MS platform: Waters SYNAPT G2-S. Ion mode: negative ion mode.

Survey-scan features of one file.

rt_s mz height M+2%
129 311.070 1.8e3 -
129 736.184 1.5e3 -
129 720.151 1.1e3 -
130 405.210 6.3e3 -
130 561.135 5.0e3 -
130 462.965 4.6e3 -
130 670.186 4.5e3 -
130 646.119 3.0e3 -
130 659.176 2.7e3 -
130 660.096 2.3e3 -
130 687.138 1.8e3 -
130 334.095 1.7e3 -
130 259.117 1.1e3 -
130 335.115 1.0e3 -
131 281.113 7.5e3 -
131 375.128 5.0e3 -
131 290.106 3.6e3 -
131 457.179 3.4e3 -
131 357.119 2.4e3 -
131 621.144 2.2e3 -
131 244.991 2.0e3 -
131 630.181 1.1e3 -
131 373.111 8.5e2 -
131 309.968 5.8e2 -
132 230.103 7.4e3 -
132 348.129 5.8e3 -
132 226.017 4.6e3 -
132 278.999 4.1e3 -
132 385.112 3.1e3 -
132 344.145 3.1e3 -
132 214.108 1.9e3 -
132 331.950 1.8e3 -
132 447.091 1.8e3 -
132 446.093 1.3e3 -
132 391.158 1.1e3 -
132 243.124 8.8e2 -
132 359.128 8.0e2 -
134 188.092 4.9e3 -
134 417.173 4.8e3 -
134 449.106 4.7e3 -
134 387.127 3.8e3 -
134 563.137 3.4e3 -
134 303.054 3.1e3 -
134 317.122 2.8e3 -
134 336.111 2.5e3 -
134 345.117 2.2e3 -
134 593.146 2.0e3 -
134 191.019 1.8e3 -
134 371.096 1.8e3 -
134 374.125 1.1e3 -
134 662.112 9.3e2 -
134 194.927 6.5e2 -
134 373.149 6.0e2 -
135 327.107 5.1e3 -
135 340.091 4.6e3 -
135 377.143 4.4e3 -
135 543.041 4.1e3 -
135 609.140 3.8e3 -
135 279.101 3.1e3 -
135 513.067 2.2e3 -
135 150.032 2.0e3 -
135 647.168 1.7e3 -
135 501.068 1.4e3 -
135 103.003 8.6e2 -
135 306.137 6.6e2 -
136 352.096 6.1e3 -
136 500.132 3.3e3 -
136 334.131 1.8e3 -
136 568.108 1.5e3 -
136 230.013 1.5e3 -
136 157.014 1.1e3 -
136 177.055 5.7e2 -
137 343.101 4.0e3 -
137 335.131 4.0e3 -
137 413.089 4.0e3 -
137 239.057 3.6e3 -
137 566.241 2.7e3 -
137 433.168 1.8e3 -
137 320.116 1.7e3 -
137 482.166 1.6e3 -
137 297.059 1.4e3 -
137 529.061 1.0e3 -
137 367.106 1.0e3 -
137 288.090 9.0e2 -
137 349.143 8.8e2 -
138 167.035 5.8e3 -
138 445.075 4.4e3 -
138 371.132 3.9e3 -
138 321.154 3.9e3 -
138 541.026 3.4e3 -
138 207.066 3.1e3 -
138 351.017 2.4e3 -
138 383.041 2.0e3 -
138 375.081 1.7e3 -
138 228.124 1.4e3 -
138 469.044 1.3e3 -
138 489.122 1.1e3 -
138 209.083 9.7e2 -
138 260.114 7.8e2 -
138 419.154 5.6e2 -
139 263.022 6.0e3 -
139 318.100 4.7e3 -
139 405.212 4.5e3 -
139 294.100 3.6e3 -
139 831.262 3.6e3 -
139 248.095 2.9e3 -
139 639.225 2.0e3 -
139 362.125 1.2e3 -
139 379.159 1.1e3 -
139 636.146 1.1e3 -
139 242.103 8.4e2 -
139 348.111 7.6e2 -
139 393.137 6.0e2 -
140 275.022 6.5e3 -
140 273.091 6.2e3 -
140 181.014 2.3e3 -
140 461.070 2.1e3 -
140 355.138 2.0e3 -
140 329.086 1.4e3 -
140 344.181 1.2e3 -
140 425.055 1.0e3 -
140 241.047 5.3e2 -
140 212.417 4.2e2 -
141 449.106 5.3e3 -
141 349.058 5.1e3 -
141 330.065 4.9e3 -
141 290.106 4.1e3 -
141 376.142 3.9e3 -
141 147.045 3.7e3 -
141 557.057 2.9e3 -
141 153.019 2.0e3 -
141 549.251 1.8e3 -
141 369.115 1.7e3 -
141 192.066 1.6e3 -
141 397.113 1.4e3 -
141 614.188 1.3e3 -
141 317.032 1.1e3 -
141 521.127 1.1e3 -
141 329.122 9.4e2 -
141 285.040 9.0e2 -
141 364.102 9.0e2 -
141 121.029 8.3e2 -
141 169.014 7.1e2 -
141 133.049 6.4e2 -
141 462.964 5.1e2 -
142 399.037 6.0e3 -
142 211.061 4.2e3 -
142 261.043 4.1e3 -
142 352.141 3.5e3 -
142 239.070 1.5e3 -
142 375.164 1.1e3 -
142 196.007 1.0e3 -
142 307.085 9.1e2 -
143 469.098 5.4e3 -
143 598.118 3.6e3 -
143 169.087 3.1e3 -
143 214.008 2.7e3 -
143 419.189 2.1e3 -
143 370.113 1.8e3 -
143 331.137 1.5e3 -
143 365.180 1.2e3 -
143 613.118 1.2e3 -
143 374.126 1.1e3 -
143 274.075 7.9e2 -
145 160.040 6.4e3 -
145 367.011 6.2e3 -
145 595.126 5.6e3 10
145 241.119 4.3e3 -
145 306.100 2.1e3 -
145 259.060 1.9e3 -
145 285.133 1.8e3 -
145 525.145 1.7e3 -
145 511.052 1.5e3 -
145 228.087 1.3e3 -
145 383.136 1.3e3 -
145 351.127 1.2e3 -
145 480.001 1.2e3 -
145 808.132 1.1e3 -
145 626.138 1.0e3 -
145 491.080 6.9e2 -
146 415.158 7.7e3 -
146 257.012 5.4e3 -
146 252.089 3.4e3 -
146 287.055 3.3e3 -
146 513.125 2.7e3 -
146 258.134 2.2e3 -
146 628.166 2.1e3 -
146 275.112 1.8e3 -
146 199.097 1.4e3 -
146 425.164 1.1e3 -
146 391.158 1.1e3 -
146 245.139 1.1e3 -
146 290.999 7.7e2 -
146 313.164 6.2e2 -
146 261.134 5.6e2 -
146 281.012 5.5e2 -
146 362.163 4.3e2 -
147 180.066 7.4e3 -
147 565.115 5.2e3 -
147 467.030 4.1e3 -
147 177.056 3.8e3 -
147 203.129 2.7e3 -
147 331.950 2.5e3 -
147 361.112 2.5e3 -
147 171.102 1.6e3 -
147 364.960 1.1e3 -
147 259.118 8.1e2 -
147 347.924 7.0e2 -
148 212.093 4.2e3 -
148 414.120 4.1e3 -
148 497.072 3.9e3 25
148 276.090 2.6e3 -
148 137.024 2.0e3 -
148 513.104 2.0e3 -
148 403.122 1.5e3 -
148 621.106 1.2e3 -
148 194.927 1.1e3 -
148 286.129 1.1e3 -
148 501.160 8.6e2 -
148 206.083 7.9e2 -
148 559.108 6.1e2 -
148 526.033 5.7e2 -
149 537.194 3.6e3 -
149 523.141 3.4e3 -
149 625.136 3.0e3 -
149 308.116 2.4e3 -
149 389.143 1.9e3 -
149 271.165 1.6e3 -
149 973.179 1.4e3 -
149 419.116 1.3e3 -
149 723.102 1.0e3 -
149 431.152 5.9e2 -
150 768.171 6.7e3 -
150 217.108 5.3e3 -
150 193.035 4.7e3 -
150 691.112 4.5e3 -
150 240.123 3.6e3 -
150 336.071 3.6e3 -
150 170.082 3.5e3 -
150 157.087 1.9e3 -
150 228.124 1.6e3 -
150 419.026 7.6e2 -
150 405.136 7.5e2 -
151 456.154 7.3e3 -
151 644.102 5.2e3 -
151 405.210 5.1e3 -
151 113.024 5.1e3 -
151 222.077 4.3e3 -
151 371.096 2.4e3 -
151 260.059 2.3e3 -
151 122.036 1.6e3 -
151 381.099 4.7e2 -
152 551.043 6.8e3 -
152 885.177 5.0e3 -
152 239.092 4.7e3 -
152 167.037 4.0e3 -
152 318.100 3.2e3 -
152 371.133 3.0e3 -
152 535.105 2.5e3 -
152 229.144 2.4e3 -
152 149.024 1.9e3 -
152 567.017 1.8e3 -
152 833.277 1.3e3 -
152 144.046 8.3e2 -
152 343.102 7.5e2 -
152 244.119 4.9e2 -
153 557.129 6.4e3 11
153 295.059 5.4e3 -
153 201.113 3.5e3 -
153 301.038 1.6e3 -
153 351.067 1.5e3 -
153 312.015 1.4e3 -
153 404.171 1.4e3 -
153 537.157 1.3e3 -
153 235.118 1.3e3 -
153 124.007 1.2e3 -
153 835.294 1.2e3 -
153 386.074 1.1e3 -
153 517.155 7.8e2 -
153 405.175 7.6e2 -
153 301.127 7.4e2 -
153 331.102 6.2e2 -
153 366.019 5.0e2 -
153 385.147 4.6e2 -
153 535.049 4.2e2 -
154 203.082 4.8e3 -
154 595.126 3.4e3 -
154 334.131 2.8e3 -
154 377.181 2.2e3 -
154 311.070 2.0e3 -
154 514.157 1.6e3 -
154 427.086 1.5e3 -
154 449.105 1.5e3 -
154 591.281 1.1e3 -
154 433.205 1.1e3 -
154 288.089 8.9e2 -
154 355.137 8.1e2 -
154 447.021 6.2e2 -
154 289.164 5.5e2 -
156 332.116 7.5e3 -
156 294.097 5.7e3 -
156 347.133 4.8e3 -
156 292.121 4.2e3 -
156 373.112 3.7e3 -
156 399.128 2.8e3 -
156 417.174 2.7e3 -
156 376.141 2.4e3 -
156 499.144 1.6e3 -
156 407.189 9.8e2 -
156 346.131 7.6e2 -
156 637.100 7.6e2 -
156 459.183 5.3e2 -
157 335.123 6.6e3 -
157 317.123 6.3e3 -
157 285.169 3.8e3 -
157 419.190 3.7e3 -
157 387.127 1.9e3 -
157 688.244 1.9e3 -
157 343.138 1.4e3 -
157 555.040 1.3e3 -
157 301.085 1.2e3 -
157 445.169 8.7e2 -
157 416.159 7.4e2 -
157 559.072 6.3e2 -
157 461.067 4.9e2 -
158 349.148 3.5e3 -
158 263.113 2.9e3 -
158 337.149 2.1e3 -
158 369.117 1.3e3 -
158 331.137 1.2e3 -
158 417.046 6.7e2 -
158 150.055 4.8e2 -
158 414.143 4.3e2 -
159 253.050 6.8e3 -
159 264.089 4.4e3 -
159 107.050 4.3e3 -
159 498.198 3.7e3 -
159 201.113 3.2e3 -
159 590.278 3.2e3 -
159 461.105 2.6e3 -
159 565.116 2.4e3 -
159 151.040 2.4e3 -
159 436.220 1.4e3 -
159 225.076 1.1e3 -
159 423.087 1.0e3 -
159 395.093 9.6e2 -
159 230.013 6.1e2 -
159 301.056 5.8e2 -
159 458.145 4.4e2 -
160 665.164 5.2e3 17
160 378.157 4.0e3 -
160 309.100 2.8e3 -
160 405.046 2.1e3 -
160 431.188 2.0e3 -
160 477.099 1.7e3 -
160 497.129 1.7e3 -
160 695.171 1.6e3 -
160 447.090 1.3e3 -
160 453.103 1.3e3 -
160 271.154 8.7e2 -
160 181.086 7.5e2 -
160 519.148 5.6e2 -
160 485.159 4.5e2 -
161 397.148 5.7e3 -
161 228.123 4.7e3 -
161 525.157 2.6e3 -
161 290.105 2.5e3 -
161 763.133 2.1e3 -
161 419.132 2.1e3 -
161 355.101 1.8e3 -
161 245.139 1.2e3 -
161 483.075 1.1e3 -
161 489.136 7.1e2 -
161 689.246 6.8e2 -
161 447.183 6.3e2 -
161 243.999 4.9e2 -
162 215.092 7.5e3 -
162 227.128 6.2e3 -
162 129.055 6.1e3 -
162 241.107 4.5e3 -
162 171.102 3.8e3 -
162 333.153 2.8e3 -
162 514.156 1.9e3 -
162 187.097 1.8e3 -
162 289.074 1.4e3 -
162 273.170 1.1e3 -
162 204.067 9.8e2 -
162 283.118 9.4e2 -
162 461.095 9.2e2 -
162 315.107 8.6e2 -
162 197.081 6.1e2 -
162 435.126 5.8e2 -
162 259.063 5.7e2 -
162 446.146 4.5e2 -
163 374.137 6.5e3 -
163 365.082 4.3e3 -
163 404.192 4.0e3 -
163 216.909 2.7e3 -
163 609.176 1.9e3 -
163 237.079 1.5e3 -
